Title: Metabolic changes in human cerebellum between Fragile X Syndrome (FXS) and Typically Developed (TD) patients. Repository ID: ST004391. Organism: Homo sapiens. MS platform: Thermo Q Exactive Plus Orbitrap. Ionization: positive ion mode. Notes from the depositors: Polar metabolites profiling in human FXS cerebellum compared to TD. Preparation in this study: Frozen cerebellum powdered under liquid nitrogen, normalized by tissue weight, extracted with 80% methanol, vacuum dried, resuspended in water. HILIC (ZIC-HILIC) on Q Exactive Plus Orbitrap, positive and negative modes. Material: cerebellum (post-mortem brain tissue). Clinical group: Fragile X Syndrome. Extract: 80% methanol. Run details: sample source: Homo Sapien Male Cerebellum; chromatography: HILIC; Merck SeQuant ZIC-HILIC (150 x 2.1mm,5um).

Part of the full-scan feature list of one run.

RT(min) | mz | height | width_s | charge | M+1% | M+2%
7.44 | 114.067 | 2.4e5 | 6 | - | - | -
7.44 | 276.144 | 1.0e5 | 10 | - | - | -
7.44 | 132.077 | 7.1e4 | 9 | - | - | -
7.44 | 145.170 | 3.1e4 | 28 | - | - | -
7.44 | 164.092 | 2.9e4 | 37 | - | - | -
7.44 | 122.077 | 2.8e4 | 10 | - | - | -
7.44 | 242.175 | 2.4e4 | 22 | - | - | -
7.44 | 136.112 | 2.3e4 | 32 | - | - | -
7.44 | 184.170 | 2.1e4 | 16 | - | - | -
7.44 | 126.066 | 2.0e4 | 18 | - | - | -
7.44 | 106.053 | 1.9e4 | 10 | - | - | -
7.44 | 154.134 | 1.8e4 | 18 | - | - | -
7.46 | 666.132 | 2.0e5 | 13 | 1 | 29 | -
7.46 | 254.069 | 1.3e5 | 15 | - | - | -
7.46 | 87.045 | 2.9e4 | 20 | - | - | -
7.46 | 171.100 | 2.6e4 | 35 | - | - | -
7.46 | 444.332 | 1.9e4 | 10 | - | - | -
7.46 | 418.380 | 1.9e4 | 9 | - | - | -
7.46 | 256.176 | 1.8e4 | 7 | - | - | -
7.46 | 173.165 | 1.7e4 | 9 | - | - | -
7.49 | 267.174 | 5.3e4 | 165 | - | - | -
7.49 | 155.118 | 3.8e4 | 32 | - | - | -
7.49 | 212.064 | 2.5e4 | 28 | - | - | -
7.49 | 230.175 | 2.4e4 | 20 | - | - | -
7.49 | 380.337 | 2.1e4 | 13 | - | - | -
7.49 | 143.118 | 2.1e4 | 15 | - | - | -
7.49 | 287.081 | 1.8e4 | 12 | - | - | -
7.51 | 114.092 | 2.3e5 | 32 | - | - | -
7.51 | 257.153 | 1.8e5 | 64 | 1 | 10 | -
7.51 | 91.123 | 4.4e4 | 7 | - | - | -
7.51 | 147.077 | 3.8e4 | 19 | - | - | -
7.51 | 392.287 | 3.1e4 | 118 | - | - | -
7.51 | 688.113 | 3.1e4 | 13 | - | - | -
7.51 | 577.413 | 2.9e4 | 53 | - | - | -
7.51 | 381.150 | 2.7e4 | 22 | - | - | -
7.51 | 218.102 | 2.4e4 | 7 | - | - | -
7.51 | 336.311 | 2.2e4 | 23 | - | - | -
7.51 | 160.116 | 1.9e4 | 7 | - | - | -
7.51 | 226.180 | 1.6e4 | 7 | - | - | -
7.53 | 174.957 | 2.2e5 | 16 | - | - | -
7.53 | 215.983 | 1.8e5 | 16 | - | - | -
7.53 | 212.085 | 1.1e5 | 34 | - | - | -
7.53 | 216.981 | 8.1e4 | 18 | - | - | -
7.53 | 175.955 | 6.6e4 | 16 | - | - | -
7.53 | 80.948 | 6.1e4 | 13 | - | - | -
7.53 | 127.100 | 3.9e4 | 9 | - | - | -
7.53 | 216.123 | 2.9e4 | 38 | - | - | -
7.53 | 192.958 | 2.9e4 | 12 | - | - | -
7.53 | 285.200 | 2.7e4 | 44 | - | - | -
7.53 | 258.170 | 2.6e4 | 16 | - | - | -
7.53 | 170.118 | 2.6e4 | 20 | - | - | -
7.53 | 219.175 | 2.4e4 | 16 | - | - | -
7.53 | 74.101 | 2.1e4 | 10 | - | - | -
7.53 | 684.202 | 2.1e4 | 12 | - | - | -
7.53 | 84.045 | 1.9e4 | 9 | - | - | -
7.53 | 198.124 | 1.7e4 | 18 | - | - | -
7.56 | 212.091 | 2.3e5 | 32 | - | - | -
7.56 | 212.087 | 8.7e4 | 32 | - | - | -
7.56 | 176.953 | 7.5e4 | 19 | - | - | -
7.56 | 190.082 | 4.6e4 | 12 | - | - | -
7.56 | 178.949 | 4.0e4 | 15 | - | - | -
7.56 | 82.945 | 2.7e4 | 10 | - | - | -
7.56 | 97.040 | 2.7e4 | 10 | - | - | -
7.56 | 126.991 | 2.0e4 | 15 | - | - | -
7.56 | 213.149 | 1.7e4 | 15 | - | - | -
7.56 | 308.280 | 1.5e4 | 16 | - | - | -
7.58 | 217.979 | 9.8e4 | 16 | - | - | -
7.58 | 292.036 | 3.5e4 | 10 | - | - | -
7.58 | 96.922 | 3.3e4 | 13 | - | - | -
7.58 | 234.108 | 3.3e4 | 25 | - | - | -
7.58 | 219.976 | 3.2e4 | 16 | - | - | -
7.58 | 338.004 | 3.0e4 | 9 | - | - | -
7.58 | 141.091 | 2.5e4 | 25 | - | - | -
7.58 | 152.107 | 2.3e4 | 25 | - | - | -
7.58 | 753.518 | 2.2e4 | 12 | - | - | -
7.58 | 181.122 | 2.0e4 | 45 | - | - | -
7.58 | 195.088 | 2.0e4 | 16 | - | - | -
7.58 | 274.983 | 2.0e4 | 9 | - | - | -
7.58 | 159.157 | 1.9e4 | 31 | - | - | -
7.61 | 212.106 | 9.0e4 | 137 | - | - | -
7.61 | 88.079 | 4.6e4 | 25 | - | - | -
7.61 | 252.144 | 3.5e4 | 114 | - | - | -
7.61 | 127.123 | 2.3e4 | 15 | - | - | -
7.61 | 216.987 | 2.1e4 | 7 | - | - | -
7.61 | 164.136 | 1.9e4 | 20 | - | - | -
7.61 | 209.154 | 1.8e4 | 12 | - | - | -
7.61 | 137.107 | 1.5e4 | 13 | - | - | -
7.63 | 248.113 | 7.6e4 | 9 | - | - | -
7.63 | 163.112 | 7.6e4 | 47 | - | - | -
7.63 | 178.107 | 2.5e4 | 15 | - | - | -
7.63 | 230.186 | 2.3e4 | 7 | - | - | -
7.63 | 236.113 | 2.2e4 | 7 | - | - | -
7.66 | 136.022 | 2.3e5 | 29 | - | - | -
7.66 | 233.063 | 1.0e5 | 18 | - | - | -
7.66 | 241.129 | 4.5e4 | 10 | - | - | -
7.66 | 176.128 | 4.5e4 | 13 | - | - | -
7.66 | 337.161 | 4.2e4 | 10 | - | - | -
7.66 | 112.076 | 3.3e4 | 60 | - | - | -
7.66 | 204.098 | 3.0e4 | 19 | - | - | -
7.66 | 139.087 | 2.7e4 | 22 | - | - | -
7.66 | 138.055 | 2.6e4 | 13 | - | - | -
7.66 | 249.037 | 2.1e4 | 9 | - | - | -
7.66 | 194.154 | 2.0e4 | 12 | - | - | -
7.66 | 165.102 | 1.9e4 | 10 | - | - | -
7.68 | 314.084 | 3.7e4 | 12 | - | - | -
7.68 | 275.135 | 3.3e4 | 19 | - | - | -
7.68 | 171.142 | 2.8e4 | 9 | - | - | -
7.68 | 74.100 | 2.4e4 | 19 | - | - | -
7.68 | 610.184 | 2.2e4 | 20 | - | - | -
7.68 | 74.103 | 1.9e4 | 7 | - | - | -
7.71 | 128.954 | 1.1e5 | 16 | - | - | -
7.71 | 144.927 | 8.6e4 | 13 | - | - | -
7.71 | 163.071 | 4.8e4 | 19 | - | - | -
7.71 | 184.889 | 3.3e4 | 9 | - | - | -
7.71 | 309.041 | 2.9e4 | 9 | - | - | -
7.71 | 351.158 | 2.7e4 | 9 | - | - | -
7.71 | 230.113 | 2.6e4 | 10 | - | - | -
7.71 | 214.180 | 2.3e4 | 53 | - | - | -
7.73 | 274.092 | 1.5e5 | 18 | - | - | -
7.73 | 191.103 | 1.0e5 | 10 | - | - | -
7.73 | 278.898 | 3.4e4 | 6 | - | - | -
7.73 | 248.931 | 3.3e4 | 10 | - | - | -
7.73 | 201.976 | 3.3e4 | 10 | - | - | -
7.73 | 256.916 | 3.1e4 | 13 | - | - | -
7.73 | 758.220 | 2.0e4 | 42 | - | - | -
7.75 | 125.038 | 4.4e4 | 118 | - | - | -
7.75 | 124.041 | 3.7e4 | 54 | - | - | -
7.75 | 265.104 | 2.9e4 | 45 | - | - | -
7.75 | 89.060 | 2.9e4 | 57 | - | - | -
7.75 | 161.092 | 2.7e4 | 10 | - | - | -
7.75 | 154.913 | 2.4e4 | 6 | - | - | -
7.75 | 166.123 | 2.1e4 | 16 | - | - | -
7.78 | 156.077 | 2.3e5 | 4 | - | - | -
7.78 | 332.095 | 1.1e5 | 9 | - | - | -
7.78 | 146.165 | 6.5e4 | 12 | - | - | -
7.78 | 142.134 | 5.7e4 | 18 | - | - | -
7.78 | 237.960 | 3.4e4 | 7 | - | - | -
7.78 | 160.116 | 1.9e4 | 9 | - | - | -
7.80 | 333.169 | 1.9e5 | 10 | - | - | -
7.80 | 263.074 | 1.5e5 | 10 | - | - | -
7.80 | 260.172 | 6.9e4 | 10 | - | - | -
7.80 | 365.105 | 6.6e4 | 29 | - | - | -
7.80 | 203.139 | 5.0e4 | 6 | - | - | -
7.80 | 354.077 | 2.8e4 | 7 | - | - | -
7.80 | 190.050 | 2.0e4 | 7 | - | - | -
7.83 | 164.029 | 2.1e5 | 9 | - | - | -
7.83 | 141.983 | 1.1e5 | 13 | - | - | -
7.83 | 292.103 | 1.0e5 | 9 | - | - | -
7.83 | 180.003 | 5.6e4 | 6 | - | - | -
7.83 | 237.164 | 4.5e4 | 152 | - | - | -
7.85 | 89.080 | 2.4e5 | 17 | - | - | -
7.85 | 216.008 | 1.9e5 | 9 | - | - | -
7.85 | 198.017 | 1.6e5 | 130 | - | - | -
7.88 | 110.072 | 1.8e5 | 6 | - | - | -
8.02 | 72.056 | 1.9e5 | 16 | - | - | -
8.16 | 340.153 | 1.7e5 | 7 | - | - | -
8.16 | 209.033 | 9.1e4 | 10 | - | - | -
8.19 | 371.047 | 2.0e5 | 7 | - | - | -
8.21 | 246.018 | 2.1e5 | 17 | - | - | -
8.21 | 315.127 | 1.4e5 | 13 | - | - | -
8.21 | 147.094 | 1.3e5 | 10 | - | - | -
8.21 | 253.023 | 1.0e5 | 13 | - | - | -
8.24 | 112.087 | 1.5e5 | 10 | - | - | -
8.24 | 351.060 | 8.5e4 | 12 | - | - | -
8.24 | 163.053 | 5.7e4 | 23 | - | - | -
8.24 | 160.097 | 4.2e4 | 33 | - | - | -
8.26 | 123.055 | 2.3e5 | 14 | - | - | -
8.26 | 349.065 | 2.1e5 | 16 | - | - | -
8.26 | 293.145 | 2.0e5 | 14 | - | - | -
8.26 | 146.165 | 1.0e5 | 52 | - | - | -
8.26 | 474.079 | 7.6e4 | 9 | - | - | -
8.26 | 200.023 | 6.9e4 | 12 | - | - | -
8.26 | 156.994 | 4.5e4 | 9 | - | - | -
8.28 | 169.986 | 2.0e5 | 22 | - | - | -
8.28 | 167.022 | 8.3e4 | 12 | - | - | -
8.28 | 108.012 | 8.2e4 | 9 | - | - | -
8.28 | 284.011 | 8.1e4 | 9 | - | - | -
8.28 | 560.470 | 7.3e4 | 12 | - | - | -
8.28 | 85.042 | 6.6e4 | 10 | - | - | -
8.28 | 518.044 | 6.2e4 | 12 | - | - | -
8.28 | 212.164 | 4.0e4 | 23 | - | - | -
8.28 | 350.062 | 3.6e4 | 6 | - | - | -
8.31 | 147.067 | 2.1e5 | 12 | - | - | -
8.31 | 328.010 | 2.1e5 | 13 | - | - | -
8.31 | 130.042 | 1.5e5 | 12 | - | - | -
8.31 | 200.033 | 1.4e5 | 17 | - | - | -
8.31 | 220.081 | 1.2e5 | 13 | - | - | -
8.31 | 147.134 | 1.1e5 | 12 | - | - | -
8.31 | 167.048 | 1.1e5 | 13 | - | - | -
8.31 | 130.098 | 9.4e4 | 9 | - | - | -
8.31 | 144.066 | 9.3e4 | 12 | - | - | -
8.31 | 245.020 | 8.2e4 | 17 | - | - | -
8.31 | 160.108 | 8.2e4 | 67 | - | - | -
8.31 | 419.087 | 7.9e4 | 7 | - | - | -
8.31 | 263.081 | 7.7e4 | 33 | - | - | -
8.31 | 85.029 | 6.9e4 | 13 | - | - | -
8.31 | 189.123 | 6.3e4 | 12 | - | - | -
8.31 | 143.154 | 6.0e4 | 43 | - | - | -
8.31 | 398.033 | 5.8e4 | 9 | - | - | -
8.31 | 110.027 | 5.0e4 | 12 | - | - | -
